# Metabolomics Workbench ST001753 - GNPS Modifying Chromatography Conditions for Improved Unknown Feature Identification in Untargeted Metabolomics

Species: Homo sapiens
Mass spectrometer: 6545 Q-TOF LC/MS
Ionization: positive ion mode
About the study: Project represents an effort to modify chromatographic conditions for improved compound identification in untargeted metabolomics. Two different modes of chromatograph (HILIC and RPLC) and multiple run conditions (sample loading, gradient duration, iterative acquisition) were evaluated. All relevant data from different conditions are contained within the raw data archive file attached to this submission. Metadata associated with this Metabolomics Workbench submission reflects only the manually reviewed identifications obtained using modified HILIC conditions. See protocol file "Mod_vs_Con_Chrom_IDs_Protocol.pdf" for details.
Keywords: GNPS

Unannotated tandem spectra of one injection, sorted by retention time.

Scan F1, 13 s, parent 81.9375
peak_mz = 42.033, 62.963, 79.053
rel_int = 100, 28, 89

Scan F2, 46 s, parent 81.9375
peak_mz = 40.017, 41.027, 41.056, 42.034
rel_int = 19, 52, 1, 100

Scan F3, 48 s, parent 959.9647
peak_mz = 385.435, 866.888, 867.025, 912.161, 959.955
rel_int = 5, 44, 1, 5, 100

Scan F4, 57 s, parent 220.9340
peak_mz = 82.944, 82.965, 90.977
rel_int = 11, 1, 100

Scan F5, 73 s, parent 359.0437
peak_mz = 98.919, 126.974, 132.003, 134.019, 138.052, 146.018, 160.030, 180.901, 189.063, 199.989, 204.023, 226.006, 227.011, 241.017, 255.031, 257.047, 269.047, 271.062, 301.039, 315.053, 341.028, 359.042
rel_int = 1, 4, 4, 4, 2, 4, 2, 1, 1, 14, 11, 3, 2, 2, 11, 10, 73, 3, 18, 10, 2, 100

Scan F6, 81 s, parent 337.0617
peak_mz = 62.982, 72.081, 103.985, 132.003, 138.052, 146.018, 160.034, 175.045, 178.008, 190.007, 203.075, 204.023, 217.056, 221.051, 233.050, 235.065, 247.065, 261.045, 275.061, 279.055, 293.070, 337.061
rel_int = 1, 2, 1, 9, 8, 7, 3, 5, 6, 2, 19, 34, 6, 3, 7, 2, 10, 2, 1, 22, 3, 100

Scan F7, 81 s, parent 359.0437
peak_mz = 61.084, 126.973, 132.002, 138.052, 146.019, 158.902, 175.043, 178.005, 199.990, 204.023, 226.005, 227.013, 255.032, 257.048, 269.047, 270.050, 271.063, 283.025, 301.036, 315.052, 341.032, 359.042
rel_int = 1, 2, 5, 6, 2, 1, 1, 1, 16, 11, 5, 2, 11, 4, 72, 3, 3, 3, 13, 7, 2, 100

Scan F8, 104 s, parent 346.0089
peak_mz = 70.065, 112.099, 113.107, 127.007, 140.001, 143.002, 168.033, 169.038, 183.995, 186.009, 186.043, 187.052, 198.008, 199.016, 200.972, 212.024, 214.039, 229.995, 243.005, 258.029, 259.033, 302.017
rel_int = 17, 100, 3, 3, 3, 6, 20, 4, 4, 9, 6, 4, 5, 34, 4, 29, 9, 3, 12, 37, 8, 24

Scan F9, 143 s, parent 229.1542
peak_mz = 41.037, 42.033, 58.063, 59.071, 60.079, 68.048, 70.063, 71.065, 72.079, 86.950, 98.057, 114.052, 114.090, 116.070, 124.074, 126.089, 126.943, 132.098, 142.051, 142.084, 170.080, 229.152
rel_int = 1, 1, 5, 1, 13, 2, 38, 1, 1, 1, 2, 3, 2, 2, 7, 3, 1, 1, 1, 54, 2, 100

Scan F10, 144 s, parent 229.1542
peak_mz = 44.048, 55.016, 57.032, 58.064, 59.071, 60.080, 68.046, 70.064, 72.935, 114.053, 114.090, 116.068, 118.081, 124.074, 126.088, 142.084, 152.069, 167.018, 170.080, 171.071, 201.152, 229.152
rel_int = 1, 1, 1, 7, 2, 10, 2, 33, 1, 5, 1, 1, 1, 7, 2, 47, 1, 1, 2, 1, 1, 100

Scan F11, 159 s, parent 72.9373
peak_mz = 42.035, 43.000, 44.049, 44.979, 44.990, 45.034, 53.039, 55.019, 55.055, 55.128, 55.211, 55.935, 56.050, 56.935, 57.057, 58.041, 70.065, 72.937
rel_int = 18, 10, 9, 19, 8, 23, 4, 20, 22, 1, 1, 72, 8, 10, 42, 10, 17, 100

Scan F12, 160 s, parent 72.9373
peak_mz = 42.034, 43.000, 43.055, 44.048, 44.993, 45.017, 45.034, 53.039, 53.341, 55.018, 55.935, 55.963, 56.058, 56.963, 57.057, 58.061, 72.937
rel_int = 9, 8, 3, 10, 17, 5, 15, 1, 3, 21, 91, 1, 10, 6, 28, 18, 100
